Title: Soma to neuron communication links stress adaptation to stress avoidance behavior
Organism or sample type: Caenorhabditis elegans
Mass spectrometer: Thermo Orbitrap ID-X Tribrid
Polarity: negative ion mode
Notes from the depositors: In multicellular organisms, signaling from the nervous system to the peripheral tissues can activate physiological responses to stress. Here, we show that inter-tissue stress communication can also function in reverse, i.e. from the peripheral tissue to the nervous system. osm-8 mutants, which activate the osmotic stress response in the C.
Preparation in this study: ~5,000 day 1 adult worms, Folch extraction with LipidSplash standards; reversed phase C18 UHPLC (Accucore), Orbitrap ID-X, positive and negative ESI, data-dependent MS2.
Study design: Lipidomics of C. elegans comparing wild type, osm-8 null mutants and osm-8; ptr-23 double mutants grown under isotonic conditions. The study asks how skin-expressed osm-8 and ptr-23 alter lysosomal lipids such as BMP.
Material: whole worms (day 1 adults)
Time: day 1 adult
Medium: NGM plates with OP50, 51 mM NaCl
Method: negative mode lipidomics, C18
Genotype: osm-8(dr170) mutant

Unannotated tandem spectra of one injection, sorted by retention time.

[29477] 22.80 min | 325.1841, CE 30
325.1878 999
94.8196 207
209.6575 186
61.9886 181
76.8522 180
100.3567 178

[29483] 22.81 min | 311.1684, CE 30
311.1706 999
223.2070 729
267.1964 481
61.9882 399
83.0251 350
86.8619 244

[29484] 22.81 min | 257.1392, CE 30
111.0462 999
196.1617 916
143.8288 866
257.1415 848
84.9552 833
85.0191 826

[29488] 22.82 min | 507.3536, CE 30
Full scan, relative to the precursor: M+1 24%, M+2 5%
59.0138 999
447.3344 243
139.5003 168
54.5589 165
339.5261 160
82.5062 156
100.6807 140

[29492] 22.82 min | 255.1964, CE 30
255.2328 999
255.2050 23

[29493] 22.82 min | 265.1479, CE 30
121.0293 999
265.1475 437
160.3382 133
169.7153 133
64.3185 129
54.1221 128
232.3208 127
174.6114 126
227.3690 125

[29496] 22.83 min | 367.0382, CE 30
121.0290 999
203.0327 405
284.2682 174
141.0164 140
58.9816 105
247.9685 90
322.8351 87
114.9283 83

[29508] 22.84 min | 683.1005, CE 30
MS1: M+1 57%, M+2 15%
154.9408 999
123.2256 955
76.4978 943
669.4545 913
402.2914 885
142.3132 878
138.5671 874
186.6669 870

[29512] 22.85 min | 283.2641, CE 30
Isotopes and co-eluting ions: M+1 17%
283.2641 999
283.3468 7
283.1829 7

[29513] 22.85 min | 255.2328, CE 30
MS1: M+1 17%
255.2328 999
255.2042 26

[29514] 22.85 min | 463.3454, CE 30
283.2640 999
59.0138 343
61.9883 128
283.1044 122

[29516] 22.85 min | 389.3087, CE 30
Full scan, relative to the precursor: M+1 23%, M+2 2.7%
59.0139 999

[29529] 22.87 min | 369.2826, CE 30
369.2830 999
59.0138 765
61.9883 335
141.0172 273
56.9839 194
202.7645 189
239.9840 171

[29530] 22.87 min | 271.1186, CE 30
121.0290 999
111.5858 976
78.5243 960
66.5967 926
51.1457 872

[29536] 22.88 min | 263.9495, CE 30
203.9282 999
146.9917 894
101.9516 809
147.0981 800

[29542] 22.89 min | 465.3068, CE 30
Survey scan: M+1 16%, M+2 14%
59.0138 999
405.2877 370
130.1376 110
52.9967 105

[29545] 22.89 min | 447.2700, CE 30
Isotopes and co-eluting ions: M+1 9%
283.2645 999
365.2649 536
59.0137 464
118.9701 352
312.1369 346

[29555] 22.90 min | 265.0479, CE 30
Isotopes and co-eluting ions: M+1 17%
121.0294 999
100.7703 118
76.7414 103
159.3178 101
84.7697 92
74.4813 91
116.5836 88

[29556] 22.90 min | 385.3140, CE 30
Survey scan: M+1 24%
369.2837 999
385.3130 538
371.4117 536
268.2343 458

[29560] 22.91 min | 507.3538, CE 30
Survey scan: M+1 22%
59.0138 999
384.1576 214
183.4091 202
325.7023 199
59.7309 198
88.3305 194
88.3237 193

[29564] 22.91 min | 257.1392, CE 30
257.2413 999
256.2359 488
257.1410 338
257.1076 245

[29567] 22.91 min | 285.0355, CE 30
121.0294 999
203.0326 396
59.0137 249
73.8883 60
192.0431 56

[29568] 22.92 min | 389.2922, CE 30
59.0138 999
143.9918 36

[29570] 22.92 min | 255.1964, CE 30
255.2328 999
255.2044 26

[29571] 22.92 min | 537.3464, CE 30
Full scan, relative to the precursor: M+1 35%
59.0137 999
477.3221 819
407.9806 667
86.8853 655

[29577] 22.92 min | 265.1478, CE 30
121.0293 999
265.1483 262
242.0598 75
101.8563 72

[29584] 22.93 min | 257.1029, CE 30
203.9722 999
225.2857 957
92.9282 891

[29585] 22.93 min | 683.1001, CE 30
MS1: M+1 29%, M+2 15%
153.2426 999
129.7045 987
72.0477 939
680.2545 907
87.0635 858

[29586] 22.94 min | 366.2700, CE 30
121.0301 999
119.9472 796
284.2688 706
203.0331 664
74.9205 207
127.0048 205

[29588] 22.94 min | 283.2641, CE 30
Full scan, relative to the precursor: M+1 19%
283.2642 999
283.1828 7
283.3464 7
